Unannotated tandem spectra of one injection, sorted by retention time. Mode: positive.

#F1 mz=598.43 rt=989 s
<moz>257.2062 308.2090 395.6553 435.3776 598.4349</moz>
<h>1 3 1 3 100</h>

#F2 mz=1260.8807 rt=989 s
<moz>597.4315 598.4348 599.4467 600.4502 601.4508</moz>
<h>15 8 100 30 2</h>

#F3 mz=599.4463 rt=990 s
<moz>597.4319 599.4464</moz>
<h>16 100</h>

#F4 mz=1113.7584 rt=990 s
<moz>537.3012 538.3045 539.3070 597.4319 598.4352 599.4464 600.4496</moz>
<h>100 27 2 13 8 37 11</h>

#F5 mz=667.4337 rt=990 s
<moz>597.4327 598.4351 599.4466 600.4500 601.4558 621.4294 622.4321</moz>
<h>11 6 100 39 2 10 4</h>

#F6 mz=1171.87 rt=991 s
<moz>97.1013 379.3910 380.3955 395.3860 396.3896 514.4034 515.4116 595.4293 595.9338 596.4379 596.9406 597.4307 598.4339 599.4452</moz>
<h>1 3 1 1 1 1 1 3 1 3 2 100 17 12</h>

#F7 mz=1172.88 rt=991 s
<moz>597.4308 598.4343 599.4456 600.4470</moz>
<h>100 15 21 1</h>

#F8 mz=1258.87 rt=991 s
<moz>597.4311 598.4347 599.4462 600.4496 677.3687 678.3716 679.3752 680.3790</moz>
<h>100 32 67 10 2 3 3 2</h>

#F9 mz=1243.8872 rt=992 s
<moz>104.9924 135.0025 165.0127 225.0336 597.4314 598.4348 599.4464 600.4500 601.4556 621.4287 622.4318 666.3632 669.4161 670.4192</moz>
<h>2 1 2 3 29 17 100 32 3 20 7 1 4 2</h>

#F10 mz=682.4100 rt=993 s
<moz>551.5124 552.5159 597.4307 598.4341 599.4457 680.3758</moz>
<h>4 2 100 40 73 3</h>

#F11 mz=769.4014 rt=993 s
<moz>92.0462 115.0867 195.0021 578.5176 597.4313 598.4355 599.4463 600.4497 601.4523</moz>
<h>1 1 8 1 18 13 100 37 3</h>

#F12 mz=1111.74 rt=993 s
<moz>537.3012 538.3045 597.4311 598.4348 599.4461 600.4462</moz>
<h>100 16 90 31 19 2</h>

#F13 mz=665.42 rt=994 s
<moz>73.0289 104.9923 135.0024 165.0128 225.0338 229.1425 313.2722 314.2756 467.3713 468.3743 597.4310 598.4345 599.4461 621.4274</moz>
<h>3 6 4 6 4 6 7 2 6 2 100 39 52 5</h>

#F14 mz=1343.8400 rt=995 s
<moz>597.4312 598.4345 599.4458 600.4504 601.4542</moz>
<h>100 34 58 13 1</h>

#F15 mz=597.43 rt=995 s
<moz>435.3787 436.3835 597.4310</moz>
<h>2 1 100</h>

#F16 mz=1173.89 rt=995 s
<moz>597.4310 598.4346 599.4453 600.4480</moz>
<h>100 37 35 6</h>

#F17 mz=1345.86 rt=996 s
<moz>195.0022 597.4312 598.4348 599.4457 600.4495 601.4526</moz>
<h>8 54 30 100 34 5</h>

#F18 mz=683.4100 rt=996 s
<moz>597.4308 598.4344 599.4458 600.4495</moz>
<h>60 26 100 12</h>

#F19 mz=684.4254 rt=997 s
<moz>597.4312 598.4349 599.4461 600.4496 601.4529</moz>
<h>31 25 100 39 3</h>

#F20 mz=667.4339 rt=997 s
<moz>104.9924 135.0023 165.0130 225.0340 597.4312 598.4346 599.4458 600.4496 601.4517 621.4284 622.4329</moz>
<h>3 2 3 2 35 24 100 38 3 9 4</h>

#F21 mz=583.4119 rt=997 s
<moz>69.0705 95.0857 109.1012 110.1045 119.0854 127.1115 165.1267 191.1424 205.1581 221.1526 491.3501 492.3526 581.2766 583.4055</moz>
<h>4 4 100 7 4 15 5 11 24 7 26 10 5 15</h>

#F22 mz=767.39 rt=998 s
<moz>95.0858 265.2517 577.5157 578.5194 597.4308 598.4347 599.4460 600.4484</moz>
<h>1 1 9 5 100 40 54 6</h>

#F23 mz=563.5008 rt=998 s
<moz>57.0705 59.0609 67.0548 69.0704 71.0861 81.0701 83.0858 85.1014 95.0857 97.1012 109.1011 123.1167 135.1163 563.4998</moz>
<h>52 35 25 41 42 58 54 42 71 37 52 28 26 100</h>

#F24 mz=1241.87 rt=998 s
<moz>104.9923 135.0022 165.0127 225.0335 499.3712 597.4311 598.4348 599.4457 600.4498 619.4152 621.4285 622.4338 666.3690 669.4160</moz>
<h>5 3 6 9 1 100 33 45 9 2 9 2 3 1</h>

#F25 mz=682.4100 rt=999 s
<moz>597.4312 598.4346 599.4464</moz>
<h>100 40 38</h>

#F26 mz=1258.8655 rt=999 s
<moz>597.4314 598.4348 599.4456 600.4496</moz>
<h>100 37 39 8</h>

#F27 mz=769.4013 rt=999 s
<moz>115.0865 195.0023 577.5159 578.5202 597.4309 598.4348 599.4459 600.4495 601.4529</moz>
<h>1 9 1 2 34 27 100 38 3</h>

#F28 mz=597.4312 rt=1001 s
<moz>435.3796 513.3026 597.4310</moz>
<h>2 1 100</h>

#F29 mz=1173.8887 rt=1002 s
<moz>513.3011 597.4310 598.4345 599.4451 600.4494</moz>
<h>2 100 36 30 5</h>

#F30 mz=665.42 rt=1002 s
<moz>73.0288 104.9923 135.0026 165.0128 225.0334 229.1422 313.2718 467.3725 513.3016 514.3013 597.4308 598.4343 599.4460 621.4282</moz>
<h>3 6 3 6 3 3 4 3 9 1 100 37 33 3</h>

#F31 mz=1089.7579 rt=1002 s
<moz>513.3011 514.3046 515.3074 597.4310 598.4346 599.4456 600.4495 601.4554</moz>
<h>79 22 2 67 38 100 29 2</h>

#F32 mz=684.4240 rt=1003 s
<moz>513.3009 514.3049 515.3074 597.4312 598.4351 599.4460 600.4498 601.4537</moz>
<h>17 6 2 35 25 100 38 3</h>

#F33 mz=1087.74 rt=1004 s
<moz>510.2551 513.3013 514.3049 597.4312 598.4348 599.4457</moz>
<h>2 33 5 100 31 16</h>

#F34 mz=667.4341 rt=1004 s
<moz>104.9922 135.0023 165.0126 225.0336 323.1455 513.3015 514.3052 597.4313 598.4346 599.4461 600.4498 601.4531 621.4285 622.4316</moz>
<h>2 2 3 2 1 11 4 34 22 100 38 3 9 2</h>

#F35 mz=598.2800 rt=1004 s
<moz>435.3793 513.3002 514.3021</moz>
<h>57 100 30</h>

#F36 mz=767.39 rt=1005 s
<moz>81.0702 95.0856 109.1010 239.2364 513.3012 514.3049 577.5168 578.5203 579.5255 593.5389 597.4312 598.4348 599.4462 600.4513</moz>
<h>1 2 1 1 45 8 18 8 2 2 100 42 54 6</h>

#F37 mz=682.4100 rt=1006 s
<moz>513.3016 514.3053 573.4925 597.4310 598.4346 599.4460</moz>
<h>21 4 1 100 38 42</h>

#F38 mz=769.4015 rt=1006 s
<moz>107.9666 115.0868 195.0023 513.3012 514.3046 515.3073 577.5187 578.5209 579.5217 597.4308 598.4342 599.4462 600.4498 601.4523</moz>
<h>1 2 14 14 5 1 2 3 1 28 18 100 37 3</h>

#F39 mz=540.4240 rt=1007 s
<moz>62.0606 81.0702 102.0912 107.9667 123.1166 124.1199 283.2615 284.2642 300.2881 340.3194 341.3228 366.3348 538.3166 540.4237</moz>
<h>1 3 2 1 27 2 9 2 4 100 23 4 2 35</h>

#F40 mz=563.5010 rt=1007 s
<moz>57.0705 69.0704 71.0861 81.0703 83.0859 85.1014 95.0857 97.1013 109.1012 111.1169 121.1012 123.1169 135.1162 563.5005</moz>
<h>41 41 43 44 52 27 68 50 47 20 17 26 21 100</h>

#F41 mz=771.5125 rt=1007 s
<moz>92.0387 95.0857 107.9670 176.9915 195.0022 196.0052 577.5170 578.5181 599.4429 600.4490 601.4526 602.4528 771.5067</moz>
<h>1 2 1 2 100 3 9 4 38 32 10 1 1</h>

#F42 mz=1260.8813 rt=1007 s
<moz>195.0020 513.3013 514.3051 597.4317 598.4349 599.4464 600.4500 601.4533</moz>
<h>1 5 1 46 26 100 33 4</h>

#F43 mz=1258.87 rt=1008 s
<moz>92.0392 513.3011 514.3072 597.4313 598.4349 599.4460 600.4500</moz>
<h>1 7 1 100 34 52 8</h>

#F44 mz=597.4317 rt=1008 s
<moz>435.3812 513.3013 597.4310</moz>
<h>2 2 100</h>

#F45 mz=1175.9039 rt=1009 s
<moz>513.3036 597.4313 598.4351 599.4460 600.4498 601.4515</moz>
<h>1 43 26 100 32 3</h>

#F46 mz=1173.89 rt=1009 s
<moz>513.3022 595.4157 597.4314 598.4349 599.4460 600.4500</moz>
<h>2 1 100 33 38 6</h>

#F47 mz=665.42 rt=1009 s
<moz>73.0289 104.9922 135.0024 165.0129 225.0337 229.1425 313.2717 467.3675 513.3036 597.4311 598.4347 599.4464 607.2523 621.4281</moz>
<h>5 5 4 6 3 2 3 2 5 100 40 46 2 5</h>

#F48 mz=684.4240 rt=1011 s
<moz>107.9667 513.3007 597.4313 598.4347 599.4464 600.4496 601.4521</moz>
<h>1 3 24 18 100 38 2</h>

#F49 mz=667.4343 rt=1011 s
<moz>104.9916 107.9659 165.0132 323.1454 513.2997 597.4311 598.4341 599.4464 600.4496 601.4533 607.2532 608.2554 621.4281 622.4323</moz>
<h>1 1 2 3 1 21 17 100 37 3 3 1 9 4</h>

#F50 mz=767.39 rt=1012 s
<moz>83.0858 92.0467 95.0856 107.9667 109.1011 513.3022 577.5161 578.5206 579.5212 593.5387 597.4310 598.4346 599.4462 600.4523</moz>
<h>2 2 3 2 2 8 29 17 4 2 100 40 85 8</h>

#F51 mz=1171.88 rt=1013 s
<moz>92.0460 510.2556 595.4150 596.4192 597.4313 598.4354 599.4460</moz>
<h>1 2 9 4 100 19 10</h>

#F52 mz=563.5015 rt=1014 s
<moz>57.0705 69.0704 71.0860 81.0702 83.0858 85.1013 95.0857 97.1013 109.1011 121.1008 123.1166 135.1166 239.2364 563.5005</moz>
<h>40 33 40 46 39 24 61 36 38 19 25 19 19 100</h>

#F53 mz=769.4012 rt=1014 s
<moz>107.9668 115.0866 195.0022 513.3024 514.3054 575.5013 577.5172 578.5177 579.5237 597.4307 598.4347 599.4462 600.4501 601.4531</moz>
<h>2 1 23 3 1 2 3 4 2 20 15 100 39 3</h>

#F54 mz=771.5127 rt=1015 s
<moz>95.0857 107.9668 176.9915 195.0022 196.0060 577.5168 578.5219 599.4426 600.4483 601.4514</moz>
<h>2 2 2 100 3 10 4 25 21 6</h>

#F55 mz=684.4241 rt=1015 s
<moz>107.9670 239.2367 313.2724 375.1166 513.3011 514.3046 598.4343 599.4466 600.4502 601.4540</moz>
<h>2 1 6 1 1 1 6 100 41 10</h>

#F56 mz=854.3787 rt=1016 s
<moz>107.9669 277.9213 500.1949 513.3021 514.3042 532.2184 597.4311 598.4347 599.4463 600.4504 601.4550</moz>
<h>3 2 2 6 2 1 17 12 100 38 2</h>

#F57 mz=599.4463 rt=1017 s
<moz>513.3007 597.4311 599.4462</moz>
<h>2 20 100</h>

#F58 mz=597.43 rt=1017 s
<moz>435.3772 513.3018 514.3043 595.4144 597.4309</moz>
<h>2 5 1 3 100</h>

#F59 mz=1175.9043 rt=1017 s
<moz>513.3012 514.3040 597.4315 598.4351 599.4464 600.4501 601.4528</moz>
<h>4 2 33 18 100 30 2</h>

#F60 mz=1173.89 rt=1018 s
<moz>513.3017 514.3040 595.4167 596.4213 597.4313 598.4351 599.4464 600.4504</moz>
<h>14 3 4 2 100 32 54 8</h>

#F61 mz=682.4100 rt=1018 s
<moz>95.0858 135.1166 247.2406 265.2514 266.2546 339.2879 340.2921 513.3014 514.3049 595.4134 596.4195 597.4312 598.4348 599.4464</moz>
<h>2 2 4 9 2 8 2 100 20 3 3 79 33 77</h>

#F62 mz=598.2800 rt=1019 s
<moz>92.0385 435.3786 437.3956 513.3013 514.3052 515.3063 596.4193</moz>
<h>2 1 3 100 30 1 7</h>

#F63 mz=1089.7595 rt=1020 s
<moz>513.3013 514.3047 515.3076 597.4311 598.4351 599.4464 600.4501</moz>
<h>100 29 3 16 9 42 12</h>

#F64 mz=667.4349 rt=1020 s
<moz>73.0652 89.0595 513.3011 514.3049 515.3066 597.4309 598.4335 599.4464 600.4500 601.4498 607.2520 608.2549 621.4282 622.4333</moz>
<h>4 2 84 27 8 14 10 100 41 3 7 4 10 3</h>

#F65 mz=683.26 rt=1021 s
<moz>265.2507 339.2880 513.3013 514.3047 515.3076 597.4310 598.4348 599.4465 600.4485</moz>
<h>2 1 100 30 2 13 6 43 1</h>

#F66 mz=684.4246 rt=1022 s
<moz>375.1174 513.3011 514.3046 515.3071 597.4321 598.4337 599.4461 600.4492</moz>
<h>1 100 37 8 5 4 38 15</h>

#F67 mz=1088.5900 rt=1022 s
<moz>513.3013 514.3047 597.4310 598.4348 599.4461</moz>
<h>100 18 18 7 24</h>

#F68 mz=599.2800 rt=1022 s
<moz>92.0390 513.3011 514.3044 515.3071 597.4310 597.5300</moz>
<h>2 100 35 8 55 1</h>

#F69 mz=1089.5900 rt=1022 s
<moz>513.3013 514.3045 515.3070 597.4312 598.4348 599.4462 600.4500</moz>
<h>100 27 4 11 6 30 8</h>

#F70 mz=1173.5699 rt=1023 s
<moz>513.3013 514.3045 515.3070 595.4155 596.4191 597.4310 598.4347 599.4460 600.4496</moz>
<h>100 22 2 1 1 23 8 14 1</h>

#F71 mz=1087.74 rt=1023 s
<moz>513.3011 514.3044 595.4154 596.4202 597.4307 598.4344 599.4461</moz>
<h>100 10 3 2 26 8 8</h>

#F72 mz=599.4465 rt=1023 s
<moz>513.3013 514.3049 515.3076 597.4315 599.4465</moz>
<h>49 17 4 20 100</h>

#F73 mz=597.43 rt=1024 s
<moz>435.3794 513.3013 514.3045 595.4158 597.4310</moz>
<h>2 100 19 9 80</h>

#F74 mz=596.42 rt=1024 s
<moz>435.3792 513.3012 596.4200</moz>
<h>2 100 11</h>

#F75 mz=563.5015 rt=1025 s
<moz>57.0705 67.0548 69.0704 71.0860 81.0703 83.0858 85.1014 95.0857 97.1013 109.1011 111.1167 123.1165 135.1164 563.5002</moz>
<h>44 21 40 44 50 55 30 79 51 49 21 24 22 100</h>

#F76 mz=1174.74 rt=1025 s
<moz>513.3011 514.3046 515.3063 596.4205 597.4309 598.4344 599.4462 600.4503 601.4531</moz>
<h>100 28 5 1 40 18 80 11 1</h>

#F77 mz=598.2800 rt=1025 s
<moz>435.3796 513.3010 514.3043 515.3044 596.4201</moz>
<h>2 100 31 2 6</h>

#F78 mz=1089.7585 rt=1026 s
<moz>513.3013 514.3047 515.3067 597.4310 598.4348 599.4462 600.4499</moz>
<h>100 26 3 13 7 39 12</h>

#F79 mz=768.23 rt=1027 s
<moz>95.0857 115.0865 195.0023 513.3014 514.3046 515.3066 577.5167 578.5198 579.5255 597.4310 598.4327 599.4465 600.4504 766.5236</moz>
<h>2 6 4 100 32 3 15 10 2 9 4 50 3 1</h>

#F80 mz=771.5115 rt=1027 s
<moz>95.0857 109.1011 176.9918 195.0021 196.0052 513.3010 514.3032 515.3090 577.5156 578.5208 599.4393 600.4457 601.4485 703.3878</moz>
<h>1 1 2 100 3 2 5 2 9 5 12 11 3 2</h>

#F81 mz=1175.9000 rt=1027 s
<moz>513.3011 514.3048 515.3083 597.4312 598.4346 599.4462 600.4497 601.4521</moz>
<h>24 10 2 24 14 100 32 3</h>

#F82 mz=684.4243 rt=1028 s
<moz>107.9668 277.9205 375.1184 513.3015 514.3043 515.3069 597.4315 598.4355 599.4466 600.4501 601.4528</moz>
<h>2 1 3 67 24 5 10 7 100 38 3</h>

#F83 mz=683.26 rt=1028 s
<moz>107.9668 341.3032 513.3014 514.3049 515.3065 597.4311 598.4351 599.4466 600.4490</moz>
<h>1 1 80 26 2 22 9 100 4</h>

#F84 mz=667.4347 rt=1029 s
<moz>73.0653 89.0599 107.9669 495.4038 513.3018 514.3048 515.3086 597.4304 598.4333 599.4466 600.4504 601.4532 621.4290 622.4308</moz>
<h>3 2 3 2 24 8 2 11 8 100 39 3 8 4</h>

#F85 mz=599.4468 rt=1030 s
<moz>107.9669 513.3017 514.3053 597.4316 599.4465</moz>
<h>1 8 3 13 100</h>

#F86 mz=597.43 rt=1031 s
<moz>89.0600 435.3784 513.3013 514.3046 595.4153 597.4309</moz>
<h>1 2 23 5 7 100</h>

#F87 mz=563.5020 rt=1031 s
<moz>57.0705 69.0703 71.0860 81.0701 83.0858 85.1015 95.0857 97.1012 107.9666 109.1010 123.1165 135.1162 239.2363 563.5005</moz>
<h>41 39 46 52 49 30 79 38 19 48 20 23 22 100</h>

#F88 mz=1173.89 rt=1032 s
<moz>513.3019 514.3046 595.4144 596.4167 597.4311 598.4342 599.4464 600.4491 779.4725</moz>
<h>16 3 5 2 100 30 65 8 2</h>

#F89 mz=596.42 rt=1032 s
<moz>57.0705 71.0860 89.0598 92.0467 97.1012 107.9671 133.0857 145.1217 435.3776 449.2024 510.2535 513.3013 529.2980 596.4192</moz>
<h>3 2 11 2 4 2 2 3 7 4 7 100 2 37</h>

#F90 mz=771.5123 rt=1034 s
<moz>81.0701 92.0393 95.0857 107.9666 176.9920 195.0022 196.0060 577.5156 578.5190 599.4376 600.4461 601.4506</moz>
<h>1 2 2 2 2 100 3 10 4 11 10 3</h>

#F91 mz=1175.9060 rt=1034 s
<moz>513.3015 514.3052 597.4312 598.4349 599.4465 600.4500 601.4539</moz>
<h>6 2 23 14 100 33 3</h>

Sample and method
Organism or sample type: Nostoc punctiforme
MS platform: Q Exactive
Preparation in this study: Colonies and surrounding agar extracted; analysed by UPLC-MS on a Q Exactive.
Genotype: wild type
Extract: colony and surrounding agar
Strain: ATCC 29133 (PCC 73102)
Title: Nostoc punctiforme ATCC 29133
